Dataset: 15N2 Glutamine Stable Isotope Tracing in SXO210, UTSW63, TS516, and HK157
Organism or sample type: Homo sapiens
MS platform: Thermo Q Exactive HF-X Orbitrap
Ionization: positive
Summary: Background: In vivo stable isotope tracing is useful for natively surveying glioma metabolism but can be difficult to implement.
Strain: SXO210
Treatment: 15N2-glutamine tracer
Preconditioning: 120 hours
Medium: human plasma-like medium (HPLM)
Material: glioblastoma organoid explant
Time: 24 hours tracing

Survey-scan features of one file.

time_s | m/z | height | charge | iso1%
119 | 535.398 | 1.8e5 | - | -
119 | 576.409 | 1.7e5 | - | -
119 | 239.138 | 1.4e5 | - | -
120 | 173.078 | 1.1e6 | - | -
120 | 612.569 | 8.4e5 | - | -
120 | 610.575 | 6.8e5 | - | -
120 | 509.378 | 6.5e5 | - | -
120 | 89.059 | 5.9e5 | - | -
120 | 584.537 | 5.9e5 | - | -
120 | 550.385 | 5.0e5 | - | -
120 | 586.554 | 4.6e5 | - | -
120 | 100.075 | 4.4e5 | - | -
120 | 216.122 | 4.1e5 | - | -
120 | 189.052 | 3.5e5 | - | -
120 | 352.131 | 3.3e5 | - | -
120 | 343.330 | 3.3e5 | - | -
120 | 659.558 | 2.9e5 | - | -
120 | 630.523 | 2.7e5 | - | -
120 | 144.101 | 1.9e5 | - | -
120 | 571.428 | 1.7e5 | - | -
120 | 522.595 | 1.7e5 | - | -
121 | 422.325 | 9.5e5 | - | -
121 | 416.212 | 6.9e5 | - | -
121 | 706.581 | 3.6e5 | - | -
121 | 614.585 | 1.8e5 | - | -
123 | 506.359 | 1.1e6 | - | -
123 | 527.401 | 2.6e5 | - | -
123 | 582.544 | 2.5e5 | - | -
124 | 546.353 | 1.0e6 | 1 | 35
124 | 640.585 | 6.3e5 | - | -
124 | 638.605 | 5.7e5 | 1 | 56
124 | 792.996 | 4.8e5 | - | -
124 | 396.309 | 4.7e5 | - | -
124 | 613.572 | 4.4e5 | - | -
124 | 658.553 | 3.8e5 | - | -
124 | 606.522 | 3.8e5 | - | -
124 | 360.221 | 3.4e5 | - | -
124 | 289.200 | 3.3e5 | - | -
124 | 234.205 | 3.2e5 | - | -
124 | 587.557 | 2.3e5 | - | -
124 | 548.370 | 1.9e5 | - | -
124 | 696.648 | 1.8e5 | - | -
124 | 769.592 | 1.4e5 | - | -
125 | 268.263 | 7.3e5 | 1 | 22
125 | 331.204 | 2.9e5 | - | -
125 | 560.310 | 2.9e5 | - | -
125 | 97.076 | 2.0e5 | - | -
125 | 771.607 | 1.8e5 | - | -
125 | 528.409 | 1.7e5 | - | -
125 | 496.304 | 1.5e5 | - | -
126 | 371.326 | 1.2e6 | 1 | 30
126 | 149.074 | 3.9e5 | - | -
126 | 147.055 | 2.6e5 | - | -
126 | 585.541 | 2.6e5 | - | -
126 | 498.413 | 2.6e5 | - | -
126 | 116.107 | 2.6e5 | - | -
126 | 481.346 | 2.5e5 | - | -
126 | 971.670 | 2.3e5 | - | -
126 | 113.070 | 2.1e5 | - | -
127 | 316.195 | 3.4e5 | - | -
127 | 494.358 | 2.7e5 | - | -
127 | 245.174 | 2.7e5 | - | -
127 | 612.554 | 2.6e5 | - | -
127 | 767.576 | 2.3e5 | - | -
127 | 87.044 | 2.0e5 | - | -
127 | 463.144 | 1.5e5 | - | -
128 | 301.284 | 1.2e6 | - | -
128 | 309.125 | 7.0e5 | - | -
128 | 794.567 | 2.0e5 | - | -
128 | 342.211 | 1.7e5 | - | -
129 | 202.107 | 9.6e5 | - | -
129 | 361.204 | 5.5e5 | - | -
129 | 462.210 | 4.8e5 | 1 | 44
129 | 279.136 | 3.7e5 | - | -
129 | 298.185 | 2.4e5 | - | -
129 | 386.325 | 2.2e5 | - | -
129 | 336.192 | 2.2e5 | - | -
129 | 324.164 | 1.1e5 | - | -
131 | 480.343 | 8.8e5 | - | -
131 | 510.354 | 4.3e5 | 1 | 39
131 | 272.185 | 4.2e5 | - | -
131 | 258.205 | 1.7e5 | - | -
131 | 240.195 | 1.6e5 | - | -
132 | 162.112 | 7.4e5 | - | -
132 | 521.341 | 5.2e5 | - | -
132 | 372.185 | 4.8e5 | - | -
132 | 111.055 | 3.6e5 | - | -
132 | 118.065 | 3.3e5 | - | -
132 | 669.620 | 3.2e5 | - | -
132 | 492.367 | 2.6e5 | - | -
132 | 218.211 | 2.6e5 | - | -
132 | 511.394 | 1.6e5 | - | -
132 | 347.253 | 1.5e5 | - | -
133 | 468.367 | 1.1e6 | 1 | 26
133 | 371.297 | 9.4e5 | - | -
133 | 445.184 | 7.1e5 | 1 | 26
133 | 570.471 | 6.8e5 | 1 | 38
133 | 340.258 | 5.2e5 | - | -
133 | 89.071 | 3.9e5 | - | -
133 | 104.107 | 3.1e5 | - | -
